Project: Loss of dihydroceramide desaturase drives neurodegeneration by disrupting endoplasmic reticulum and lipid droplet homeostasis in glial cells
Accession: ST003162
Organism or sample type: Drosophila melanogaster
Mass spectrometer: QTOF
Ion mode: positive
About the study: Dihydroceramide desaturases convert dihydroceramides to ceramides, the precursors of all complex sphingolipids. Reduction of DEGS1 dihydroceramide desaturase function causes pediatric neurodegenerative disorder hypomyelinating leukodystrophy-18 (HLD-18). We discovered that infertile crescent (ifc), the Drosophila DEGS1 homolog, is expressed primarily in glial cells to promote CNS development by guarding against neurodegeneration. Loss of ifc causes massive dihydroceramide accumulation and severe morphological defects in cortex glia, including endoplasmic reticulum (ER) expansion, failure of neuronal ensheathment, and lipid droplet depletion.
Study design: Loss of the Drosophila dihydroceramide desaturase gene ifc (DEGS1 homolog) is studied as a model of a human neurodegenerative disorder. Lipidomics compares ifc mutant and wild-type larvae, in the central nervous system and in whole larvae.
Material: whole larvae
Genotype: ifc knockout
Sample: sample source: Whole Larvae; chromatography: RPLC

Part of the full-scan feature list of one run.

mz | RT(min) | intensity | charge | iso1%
752.601 | 18.08 | 3.4e3 | 1 | 55
578.659 | 18.08 | 1.9e3 | 1 | 54
730.618 | 18.08 | 1.5e3 | 1 | 50
754.536 | 18.09 | 1.8e3 | 1 | 51
425.214 | 18.10 | 2.2e3 | - | -
564.524 | 18.12 | 2.9e3 | - | -
635.543 | 18.12 | 1.5e3 | - | -
625.643 | 18.13 | 3.0e3 | - | -
584.572 | 18.13 | 2.1e3 | - | -
578.490 | 18.14 | 7.5e3 | 1 | 36
641.656 | 18.14 | 4.8e3 | 1 | 51
627.640 | 18.14 | 3.6e3 | 1 | 43
598.588 | 18.14 | 2.3e3 | 1 | 50
559.517 | 18.15 | 4.6e3 | 1 | 51
490.425 | 18.15 | 2.1e3 | - | -
274.156 | 18.15 | 1.3e3 | - | -
655.470 | 18.16 | 3.3e3 | 1 | 48
656.582 | 18.16 | 2.8e3 | 1 | 42
628.549 | 18.16 | 1.3e3 | - | -
634.540 | 18.17 | 3.0e3 | - | -
642.565 | 18.17 | 2.2e3 | 1 | 40
624.640 | 18.18 | 6.3e3 | - | -
639.496 | 18.18 | 4.9e3 | 1 | 48
595.588 | 18.20 | 1.7e3 | - | -
610.622 | 18.20 | 1.3e3 | - | -
601.480 | 18.21 | 1.5e3 | - | -
810.598 | 18.22 | 5.2e3 | 1 | 57
878.586 | 18.23 | 1.3e3 | - | -
123.090 | 18.25 | 2.3e3 | - | -
600.511 | 18.26 | 1.8e3 | - | -
620.437 | 18.27 | 4.7e3 | 1 | 38
814.632 | 18.27 | 3.5e3 | - | -
682.598 | 18.29 | 3.0e3 | 1 | 53
668.584 | 18.30 | 1.9e3 | 1 | 50
704.556 | 18.34 | 2.3e3 | 1 | 58
85.075 | 18.38 | 1.4e3 | - | -
708.613 | 18.41 | 2.6e3 | 1 | 41
818.590 | 18.41 | 2.4e3 | 1 | 54
694.598 | 18.41 | 1.7e3 | 1 | 55
205.068 | 18.45 | 1.3e3 | - | -
563.464 | 18.46 | 2.8e3 | 1 | 40
355.242 | 18.46 | 1.9e3 | - | -
800.624 | 18.46 | 1.6e3 | - | -
579.437 | 18.47 | 1.8e3 | - | -
805.580 | 18.48 | 1.9e3 | - | -
814.632 | 18.51 | 3.3e3 | 1 | 61
1073.307 | 18.51 | 1.3e3 | 1 | 92
730.573 | 18.51 | 2.8e3 | 1 | 52
792.555 | 18.52 | 5.7e3 | 1 | 55
787.555 | 18.55 | 1.4e3 | - | -
768.560 | 18.56 | 7.5e3 | 1 | 50
790.532 | 18.56 | 3.2e3 | 1 | 63
1347.880 | 18.56 | 2.4e3 | 1 | 86
1342.925 | 18.56 | 2.4e3 | 1 | 102
778.589 | 18.57 | 7.3e3 | 1 | 63
285.243 | 18.57 | 1.8e3 | - | -
549.487 | 18.59 | 7.4e3 | 1 | 39
1155.971 | 18.59 | 5.1e3 | 1 | 88
657.468 | 18.59 | 3.0e3 | 1 | 50
567.498 | 18.59 | 2.1e3 | 1 | 41
647.440 | 18.59 | 1.5e3 | - | -
313.274 | 18.60 | 2.5e3 | - | -
772.587 | 18.60 | 2.2e3 | 1 | 54
668.618 | 18.60 | 3.5e3 | 1 | 54
794.566 | 18.60 | 1.4e3 | - | -
674.458 | 18.61 | 1.4e3 | - | -
650.535 | 18.62 | 2.7e3 | 1 | 50
655.490 | 18.62 | 2.3e3 | 1 | 43
671.464 | 18.63 | 1.3e3 | - | -
274.156 | 18.65 | 1.4e3 | - | -
610.184 | 18.67 | 3.9e3 | 1 | 60
683.485 | 18.70 | 2.0e3 | 1 | 41
1277.940 | 18.70 | 1.9e3 | 1 | 96
576.515 | 18.70 | 1.5e3 | - | -
575.503 | 18.70 | 3.4e3 | - | -
311.258 | 18.70 | 2.9e3 | 1 | 24
339.289 | 18.70 | 2.6e3 | 1 | 29
593.513 | 18.70 | 1.2e3 | - | -
694.635 | 18.71 | 2.6e3 | 1 | 45
1208.001 | 18.71 | 1.5e3 | 1 | 64
802.631 | 18.73 | 2.8e3 | 1 | 43
710.713 | 18.74 | 1.2e3 | - | -
606.543 | 18.77 | 2.5e3 | 1 | 48
584.560 | 18.77 | 1.9e3 | - | -
796.628 | 18.77 | 1.5e3 | 1 | 60
772.586 | 18.80 | 3.4e3 | - | -
794.569 | 18.80 | 1.4e3 | - | -
773.589 | 18.82 | 1.8e3 | - | -
226.213 | 18.88 | 1.3e3 | - | -
84.960 | 18.90 | 3.7e3 | - | -
164.922 | 18.90 | 1.8e3 | - | -
109.075 | 18.90 | 1.2e3 | - | -
82.913 | 18.95 | 1.3e3 | - | -
349.215 | 18.95 | 1.2e3 | - | -
441.298 | 18.99 | 2.5e3 | 1 | 34
220.935 | 19.00 | 1.5e3 | - | -
760.585 | 19.02 | 2.8e3 | - | -
761.588 | 19.04 | 1.7e3 | - | -
160.181 | 19.09 | 2.3e3 | - | -
603.497 | 19.09 | 1.2e3 | - | -
